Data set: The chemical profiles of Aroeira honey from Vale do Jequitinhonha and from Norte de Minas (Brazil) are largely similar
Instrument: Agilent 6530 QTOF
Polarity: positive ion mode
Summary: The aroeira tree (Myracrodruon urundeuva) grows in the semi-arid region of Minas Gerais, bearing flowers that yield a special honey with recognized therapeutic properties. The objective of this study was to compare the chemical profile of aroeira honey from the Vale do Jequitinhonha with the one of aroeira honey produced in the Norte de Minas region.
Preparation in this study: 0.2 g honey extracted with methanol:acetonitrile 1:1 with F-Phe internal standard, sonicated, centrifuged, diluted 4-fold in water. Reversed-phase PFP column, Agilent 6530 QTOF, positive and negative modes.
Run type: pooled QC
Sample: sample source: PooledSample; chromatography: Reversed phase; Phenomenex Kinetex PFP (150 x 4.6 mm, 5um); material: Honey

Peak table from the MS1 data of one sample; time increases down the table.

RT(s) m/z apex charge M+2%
692 163.119 1.2e3 - -
692 515.153 1.2e3 - -
693 331.105 3.8e3 - -
693 263.155 1.6e3 - -
693 377.148 1.6e3 - -
693 259.120 1.5e3 - -
693 348.081 1.5e3 - -
693 164.928 1.2e3 - -
693 308.090 1.2e3 - -
693 241.138 1.2e3 - -
693 296.127 2.7e3 - -
693 349.106 2.5e3 - -
693 235.090 2.3e3 - -
693 365.104 1.9e3 - -
693 745.419 1.1e3 - -
693 207.139 1.1e3 - -
693 289.096 1.1e3 - -
693 250.122 1.1e3 - -
694 171.098 2.5e3 - -
694 282.112 2.5e3 - -
694 361.146 1.9e3 - -
694 336.119 1.6e3 - -
694 446.793 1.5e3 1 -
694 277.100 1.4e3 - -
694 297.127 1.3e3 - -
694 217.104 1.3e3 - -
694 349.179 1.1e3 - -
694 298.104 1.1e3 - -
694 436.185 1.1e3 - -
694 244.032 1.1e3 - -
694 255.057 4.2e3 - -
694 625.248 4.2e3 - -
694 135.079 2.8e3 - -
694 171.147 2.6e3 - -
694 157.120 2.3e3 - -
694 389.110 2.3e3 - -
694 309.087 2.0e3 - -
694 423.165 1.5e3 - -
694 347.017 1.4e3 - -
694 351.136 1.3e3 - -
694 477.166 1.2e3 - -
694 195.099 1.2e3 - -
694 195.068 1.1e3 - -
695 431.135 4.6e3 1 -
695 325.035 4.3e3 - -
695 603.268 3.7e3 1 -
695 513.141 2.5e3 - -
695 240.138 2.2e3 - -
695 153.089 1.9e3 - -
695 213.079 1.8e3 - -
695 231.050 1.8e3 - -
695 459.127 1.7e3 - -
695 271.112 1.6e3 - -
695 411.174 1.5e3 - -
695 481.105 1.3e3 - -
695 142.946 1.2e3 - -
695 465.146 1.2e3 - -
695 388.189 1.1e3 - -
695 251.125 1.1e3 - -
695 395.201 2.8e3 - -
695 153.020 2.2e3 - -
695 309.060 1.4e3 - -
696 505.210 3.1e3 - -
696 303.146 2.4e3 - -
696 252.106 2.0e3 - -
696 407.123 1.9e3 - -
696 224.140 1.9e3 - -
696 363.109 1.6e3 - -
696 579.294 1.5e3 - -
696 271.117 1.5e3 - -
696 236.164 1.2e3 - -
696 311.107 1.1e3 - -
696 383.154 1.1e3 - -
696 249.040 3.7e3 - -
696 393.296 3.5e3 - -
696 257.132 3.1e3 - -
696 361.113 1.5e3 - -
696 489.234 1.5e3 - -
696 124.989 1.5e3 - -
696 924.016 1.4e3 - -
696 478.169 1.4e3 - -
696 316.158 1.3e3 - -
696 379.281 1.3e3 - -
696 279.084 1.2e3 - -
696 277.179 1.2e3 - -
696 503.183 1.2e3 - -
696 289.124 1.2e3 - -
696 281.133 1.2e3 - -
697 194.072 1.4e3 - -
697 425.213 1.3e3 - -
697 281.045 1.1e3 - -
697 229.139 2.9e3 1 -
697 641.336 1.9e3 - -
697 270.114 1.2e3 - -
697 325.110 1.1e3 - -
698 149.056 2.9e3 - -
698 297.110 1.5e3 - -
698 299.157 1.4e3 - -
698 330.172 1.2e3 - -
698 261.042 1.2e3 - -
698 267.115 3.7e3 - -
698 349.091 2.3e3 - -
698 363.113 1.8e3 - -
698 349.183 1.3e3 - -
698 383.190 1.1e3 - -
698 127.072 1.1e3 - -
699 348.085 1.9e3 - -
699 135.115 1.5e3 - -
699 237.102 1.4e3 - -
699 209.113 1.4e3 - -
699 281.096 1.4e3 - -
699 223.063 1.4e3 - -
699 281.176 1.3e3 - -
699 191.105 1.3e3 - -
699 293.178 1.2e3 - -
699 190.084 1.1e3 - -
699 322.105 1.1e3 - -
699 297.239 3.8e3 - -
699 269.098 1.9e3 - -
699 305.153 1.3e3 - -
699 152.014 1.1e3 - -
700 217.080 2.1e3 - -
700 261.130 1.7e3 - -
700 167.033 1.2e3 - -
700 227.123 3.4e3 - -
700 337.117 2.5e3 - -
700 223.129 2.2e3 - -
700 273.173 2.0e3 - -
700 386.143 1.6e3 - -
700 191.102 1.3e3 - -
700 116.973 1.2e3 - -
701 261.102 3.0e3 1 -
701 532.296 2.5e3 - -
701 268.061 1.8e3 - -
701 315.111 1.4e3 - -
701 408.123 1.3e3 - -
701 149.113 1.2e3 - -
701 277.133 4.2e3 - -
701 243.117 2.5e3 - -
701 195.092 1.8e3 - -
701 152.901 1.3e3 - -
701 193.157 1.1e3 - -
702 108.079 4.3e3 - -
702 265.099 1.6e3 - -
702 351.133 1.5e3 - -
702 321.121 1.4e3 - -
702 133.099 1.4e3 - -
702 305.155 1.3e3 - -
702 181.053 1.3e3 - -
702 240.135 1.2e3 - -
702 414.196 1.2e3 - -
702 295.193 1.1e3 - -
702 158.059 1.1e3 - -
702 373.180 3.5e3 - -
702 406.216 3.0e3 - -
702 479.188 1.7e3 - -
702 280.151 1.3e3 - -
702 207.031 1.2e3 - -
703 943.993 3.8e3 - -
703 410.147 3.1e3 1 -
703 109.074 2.3e3 - -
703 105.068 1.7e3 - -
703 391.281 1.5e3 - -
703 450.206 1.5e3 - -
703 432.188 1.4e3 - -
703 286.141 1.3e3 - -
703 395.202 1.3e3 - -
703 239.091 1.2e3 - -
703 273.218 1.1e3 - -
703 150.110 2.1e3 - -
703 353.100 1.7e3 - -
703 263.120 1.1e3 - -
704 159.082 1.8e3 - -
704 334.155 1.6e3 - -
704 308.090 1.6e3 - -
704 120.952 1.2e3 - -
704 455.179 1.9e3 - -
704 105.033 1.2e3 - -
704 141.955 1.2e3 - -
704 137.962 1.2e3 - -
704 134.096 1.2e3 - -
705 130.064 2.8e3 - -
705 245.077 2.1e3 - -
705 136.111 2.0e3 - -
705 247.128 1.8e3 - -
705 217.099 1.5e3 - -
705 179.140 1.1e3 - -
705 281.168 1.6e3 - -
705 144.079 1.2e3 - -
705 341.264 1.1e3 - -
706 243.152 2.3e3 - -
706 331.170 1.8e3 - -
706 307.111 2.1e3 - -
706 352.096 1.8e3 - -
706 319.112 1.2e3 - -
706 361.148 1.1e3 - -
706 425.214 1.1e3 - -
706 164.927 1.1e3 - -
706 255.120 1.1e3 - -
706 225.146 1.1e3 - -
707 393.113 4.1e3 - -
707 344.147 2.3e3 - -
707 371.160 1.4e3 - -
707 446.796 1.3e3 - -
707 361.216 1.1e3 - -
707 363.118 3.0e3 - -
707 235.061 1.8e3 - -
707 142.120 1.4e3 - -
707 353.130 1.4e3 - -
707 224.141 1.2e3 - -
708 309.128 4.9e3 - -
708 495.095 4.5e3 - -
708 107.048 4.2e3 - -
708 234.060 4.1e3 - -
708 469.153 3.7e3 - -
708 175.023 3.7e3 - -
708 379.105 3.5e3 - -
708 232.027 3.1e3 - -
708 217.049 2.3e3 - -
708 221.029 2.3e3 - -
708 355.170 1.8e3 - -
708 272.999 1.7e3 - -
708 261.041 1.6e3 - -
708 685.359 1.4e3 - -
708 311.138 1.4e3 - -
708 207.045 1.4e3 - -
708 385.110 1.3e3 - -
708 441.022 1.2e3 - -
708 312.123 1.1e3 - -
708 262.236 3.0e3 1 -
708 237.108 3.0e3 - -
708 194.972 2.4e3 - -
708 365.107 2.1e3 - -
708 365.029 2.0e3 - -
708 359.020 1.9e3 - -
708 233.074 1.9e3 - -
708 218.047 1.6e3 - -
708 151.110 1.5e3 - -
708 149.093 1.5e3 - -
708 108.054 1.4e3 - -
708 371.063 1.4e3 - -
708 402.086 1.3e3 - -
708 384.194 1.3e3 - -
708 223.065 1.2e3 - -
708 253.072 1.1e3 - -
708 223.017 1.1e3 - -
708 386.106 1.1e3 - -
708 339.140 1.1e3 - -
709 289.098 3.1e3 - -
709 291.194 3.0e3 - -
709 368.095 1.8e3 - -
709 325.270 1.7e3 - -
709 121.099 1.5e3 - -
709 144.175 1.4e3 - -
709 234.151 1.2e3 - -
709 362.147 1.2e3 - -
709 153.089 1.1e3 - -
709 181.121 2.5e3 - -
709 111.043 2.4e3 - -
709 153.129 2.1e3 - -
709 135.114 2.0e3 - -
709 253.101 1.8e3 - -
709 111.081 1.5e3 - -
710 367.064 4.4e3 - -
710 209.115 3.7e3 - -
710 191.104 2.8e3 - -
710 246.205 2.3e3 - -
710 153.127 1.9e3 - -
710 235.090 1.7e3 - -
710 198.147 1.6e3 - -
710 265.104 1.4e3 - -
710 385.117 1.4e3 - -
710 265.022 1.2e3 - -
710 263.119 1.2e3 - -
710 316.116 3.9e3 - -
710 315.106 3.0e3 - -
710 382.148 1.9e3 - -
710 281.044 1.9e3 - -
710 271.112 1.6e3 - -
710 270.110 1.5e3 - -
710 261.132 1.5e3 - -
710 116.929 1.4e3 - -
710 123.116 1.3e3 - -
710 133.055 1.2e3 - -
710 195.098 1.1e3 - -
710 305.154 1.1e3 - -
710 944.992 1.1e3 - -
711 445.796 3.3e3 - -
711 317.119 1.9e3 - -
711 299.088 1.8e3 - -
711 313.176 1.8e3 - -
711 149.096 1.5e3 - -
711 239.128 1.5e3 - -
711 136.020 1.4e3 - -
711 353.301 1.3e3 - -
711 269.063 1.3e3 - -
711 169.083 1.2e3 - -
711 264.101 2.9e3 - -
711 428.230 2.9e3 2 -
711 270.146 1.7e3 - -
711 353.152 1.6e3 - -
711 234.147 1.6e3 - -
711 309.123 1.5e3 - -
711 251.022 1.2e3 - -
711 297.028 1.2e3 - -
711 454.198 1.2e3 - -
711 207.030 1.2e3 - -
711 114.064 1.1e3 - -
712 412.173 2.7e3 - -
712 275.117 2.3e3 - -
712 154.061 1.4e3 - -
712 261.128 1.2e3 - -
712 282.111 1.1e3 - -
712 257.107 1.4e3 - -
712 425.219 1.4e3 - -
712 120.952 1.3e3 - -
712 477.821 1.2e3 - -
712 163.122 1.2e3 - -
712 133.926 1.2e3 - -
713 102.127 2.2e3 - -
713 582.278 1.6e3 - -
713 153.137 1.2e3 - -
713 233.135 1.2e3 - -
713 134.892 1.1e3 - -
713 121.062 3.1e3 - -
713 369.062 1.9e3 - -
713 213.147 1.9e3 - -
713 405.104 1.7e3 - -
713 421.076 1.5e3 - -
713 235.088 1.2e3 - -
713 217.100 1.1e3 - -
713 576.317 1.1e3 - -
713 269.099 1.1e3 - -
714 304.132 2.9e3 - -
714 133.048 1.5e3 - -
714 441.800 1.4e3 - -
714 339.131 1.2e3 - -
714 365.110 3.0e3 - -
714 253.140 2.8e3 - -
714 228.100 2.4e3 - -
714 210.088 1.4e3 - -
714 391.286 1.4e3 - -
714 264.173 1.3e3 - -
714 381.077 1.1e3 - -
714 114.090 1.1e3 - -
715 201.015 1.3e3 - -
715 223.062 1.3e3 - -
715 293.127 3.9e3 1 -
715 158.152 2.9e3 - -
715 337.117 2.0e3 - -
715 279.059 1.7e3 - -
715 163.072 1.5e3 - -
715 341.264 1.1e3 - -
716 316.155 1.6e3 - -
716 223.092 1.3e3 - -
716 153.133 1.3e3 - -
716 308.138 1.1e3 - -
716 281.168 1.1e3 - -
716 133.063 1.0e3 - -
716 405.244 2.1e3 - -
716 455.181 2.0e3 - -
716 396.180 1.7e3 - -
716 137.963 1.1e3 - -
716 160.112 1.1e3 - -
716 525.261 1.1e3 - -
717 249.108 2.5e3 - -
717 209.079 1.9e3 - -
717 441.171 1.4e3 - -
717 186.147 1.3e3 - -
717 349.118 1.3e3 - -
717 119.084 1.2e3 - -
717 109.074 2.3e3 - -
717 261.129 2.1e3 - -
717 382.173 1.5e3 - -
717 181.084 1.5e3 - -
717 449.789 1.3e3 - -
717 150.089 1.1e3 - -
718 309.128 4.8e3 1 24
718 349.094 2.3e3 - -
718 150.112 2.3e3 - -
718 266.145 1.5e3 - -
718 217.104 1.4e3 - -
718 207.101 1.1e3 - -
718 158.058 1.1e3 - -
718 161.092 1.1e3 - -
718 220.111 3.8e3 - -
718 247.129 2.0e3 - -
718 277.176 1.7e3 - -
718 221.115 1.6e3 - -
718 361.093 1.4e3 - -
718 269.062 1.1e3 - -
718 162.110 1.1e3 - -
719 297.108 3.1e3 - -
719 257.115 2.4e3 - -
719 176.984 2.2e3 - -
719 268.063 2.0e3 - -
719 251.159 1.6e3 - -
719 201.122 1.6e3 - -
719 104.105 1.6e3 - -
719 299.117 1.6e3 - -
